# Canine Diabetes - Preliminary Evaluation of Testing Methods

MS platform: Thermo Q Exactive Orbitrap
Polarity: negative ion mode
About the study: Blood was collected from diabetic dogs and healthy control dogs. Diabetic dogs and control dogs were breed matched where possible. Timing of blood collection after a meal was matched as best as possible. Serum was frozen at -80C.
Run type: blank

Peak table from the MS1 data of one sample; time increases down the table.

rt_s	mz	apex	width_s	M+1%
699	465.208	3.5e4	4	30
699	253.144	7.2e4	2	15
699	207.931	3.5e4	97	-
699	365.210	9.4e4	4	24
699	459.191	3.6e4	4	-
699	127.874	3.3e4	20	-
700	267.066	4.7e4	2	15
700	90.933	4.5e4	7	-
700	237.113	3.1e4	2	20
700	129.870	2.5e4	27	-
700	93.007	1.1e5	3	-
700	114.990	5.7e4	414	-
700	223.134	2.3e4	2	-
702	331.250	7.3e4	3	20
702	88.988	8.7e4	1	-
702	109.041	9.5e4	2	-
702	107.036	8.4e4	2	-
702	122.036	7.1e4	2	-
702	121.052	6.7e4	2	-
702	93.020	6.2e4	1	-
702	136.052	6.0e4	2	-
702	163.062	6.0e4	1	-
702	134.036	5.5e4	3	-
702	110.036	5.0e4	3	-
702	135.031	5.0e4	2	-
702	148.052	4.2e4	2	-
702	140.047	4.0e4	2	-
702	125.036	3.8e4	2	-
702	126.031	3.8e4	1	-
702	108.020	3.4e4	2	-
702	149.047	3.3e4	2	-
702	152.047	3.2e4	2	-
702	133.052	2.9e4	2	-
702	134.047	2.8e4	1	-
702	161.046	2.7e4	2	-
702	123.902	2.5e4	2	-
702	113.035	2.5e4	3	-
702	132.057	2.4e4	4	-
702	175.062	2.4e4	1	-
702	164.047	2.4e4	2	-
702	158.047	2.4e4	1	-
702	150.031	2.3e4	1	-
702	160.063	2.2e4	1	-
702	179.057	2.2e4	1	-
702	127.051	2.1e4	2	-
702	159.067	2.1e4	3	-
702	154.062	2.0e4	2	-
703	180.900	1.2e5	109	-
703	112.015	5.3e4	1	-
703	120.020	4.2e4	2	-
703	83.036	3.8e4	36	-
703	136.015	2.8e4	2	-
703	125.047	2.0e4	1	-
703	90.933	5.0e4	6	-
706	122.036	3.8e4	2	-
706	133.052	2.1e4	2	-
706	311.186	1.3e5	2	21
706	193.087	6.1e4	2	13
708	325.202	7.4e4	2	18
709	253.181	2.6e4	2	-
709	93.007	1.2e5	11	-
709	88.988	8.5e4	1	-
709	107.036	5.7e4	1	-
709	136.052	4.0e4	1	-
709	132.057	2.4e4	2	-
709	148.052	2.1e4	1	-
710	94.980	3.4e4	122	-
710	236.142	2.0e4	2	-
711	90.933	4.8e4	3	-
711	287.223	3.3e4	2	10
711	241.144	2.8e4	10	-
711	207.139	1.3e5	3	16
712	98.024	5.5e4	51	-
712	92.025	1.4e5	19	-
712	88.988	1.3e5	1	-
712	109.041	1.1e5	2	-
712	107.036	1.0e5	2	-
712	122.036	9.1e4	1	-
712	124.052	7.7e4	1	-
712	145.052	7.6e4	2	-
712	110.036	7.2e4	2	-
712	136.052	7.2e4	2	-
712	163.062	6.6e4	2	-
712	131.036	6.1e4	2	-
712	132.057	4.6e4	2	-
712	148.052	4.5e4	1	-
712	125.036	4.4e4	1	-
712	121.052	4.4e4	1	-
712	107.025	3.9e4	2	-
712	133.052	3.8e4	2	-
712	95.025	3.4e4	2	-
712	123.902	3.4e4	3	-
712	140.046	3.2e4	1	-
712	152.047	3.1e4	3	-
712	113.035	2.8e4	2	-
712	123.056	2.8e4	3	-
712	108.020	2.6e4	2	-
712	127.051	2.4e4	2	-
712	175.062	2.2e4	2	-
712	159.067	2.2e4	3	-
712	125.900	2.0e4	2	-
712	135.031	2.5e4	3	-
712	149.047	2.3e4	3	-
712	127.026	2.1e4	1	-
712	126.031	2.1e4	3	-
713	201.991	1.3e5	3	10
713	90.981	3.9e4	4	-
713	331.249	7.1e4	3	21
714	93.007	1.2e5	9	-
714	307.155	6.5e4	3	16
715	90.933	5.3e4	4	-
716	91.030	4.9e4	99	-
716	401.294	2.3e4	2	-
716	117.019	5.4e4	3	-
716	90.933	4.9e4	3	-
719	122.036	7.1e4	3	-
719	121.052	3.6e4	3	-
719	148.052	3.5e4	3	-
719	133.052	3.3e4	3	-
719	152.047	2.5e4	3	-
719	127.051	2.2e4	6	-
719	175.062	2.1e4	3	-
719	121.041	2.1e4	5	-
720	273.207	2.2e4	2	-
720	257.176	7.3e4	2	18
720	128.960	7.1e4	4	-
720	316.948	5.0e4	260	-
720	83.036	3.0e4	42	-
720	384.935	2.3e4	52	-
720	113.019	2.2e4	10	-
720	183.102	5.0e4	3	-
720	201.150	4.5e4	2	-
720	377.158	2.3e4	2	36
722	109.041	1.3e5	1	-
722	107.036	1.2e5	1	-
722	88.988	1.1e5	1	-
722	93.007	1.1e5	1	-
722	136.052	6.8e4	1	-
722	163.062	6.7e4	1	-
722	140.046	3.3e4	2	-
722	82.029	2.6e4	1	-
722	108.020	2.2e4	1	-
722	84.028	2.0e4	2	-
722	175.062	2.0e4	1	-
722	113.017	2.1e4	44	-
723	138.860	2.4e4	53	-
723	93.007	1.1e5	2	-
723	166.051	3.5e4	4	-
724	191.108	2.3e4	2	-
724	279.160	5.1e4	2	19
724	261.149	2.2e4	3	-
724	90.933	6.5e4	5	-
724	500.278	3.7e4	4	-
726	93.007	1.1e5	3	-
726	177.092	8.7e4	2	12
726	236.142	6.5e4	3	19
726	167.932	5.7e4	76	-
726	211.134	2.8e4	3	-
726	175.062	3.6e4	2	-
727	236.105	1.2e5	2	14
727	329.152	1.1e5	2	19
727	221.154	1.1e5	2	15
727	220.146	5.6e4	2	-
727	351.134	5.0e4	2	17
727	423.133	2.9e4	2	27
727	150.067	2.3e4	1	-
727	178.842	2.2e4	101	-
727	273.207	7.0e4	2	13
727	395.244	5.2e4	2	24
727	429.151	4.3e4	2	24
727	431.220	4.4e4	2	25
727	90.980	4.3e4	11	-
727	197.963	1.1e5	140	-
728	93.007	1.1e5	5	-
729	121.944	6.5e4	150	-
729	588.330	4.1e4	14	-
729	84.951	3.6e4	140	-
729	169.123	7.1e4	2	14
730	88.988	1.1e5	1	-
730	113.035	3.4e4	1	-
730	152.046	3.3e4	1	-
730	140.046	3.2e4	1	-
730	150.067	2.5e4	1	-
730	377.158	5.5e4	2	28
730	355.176	3.7e4	2	18
731	90.933	6.4e4	5	-
732	88.988	1.3e5	2	-
732	163.062	1.3e5	2	-
732	121.052	7.1e4	2	-
732	148.052	6.7e4	2	-
732	243.196	5.4e4	2	-
732	123.902	4.8e4	2	-
732	149.047	4.5e4	2	-
732	140.046	4.3e4	2	-
732	186.078	2.9e4	1	-
732	125.900	2.8e4	2	-
732	177.078	2.7e4	2	-
732	138.067	2.5e4	3	-
732	160.063	2.4e4	3	-
732	124.028	2.3e4	1	-
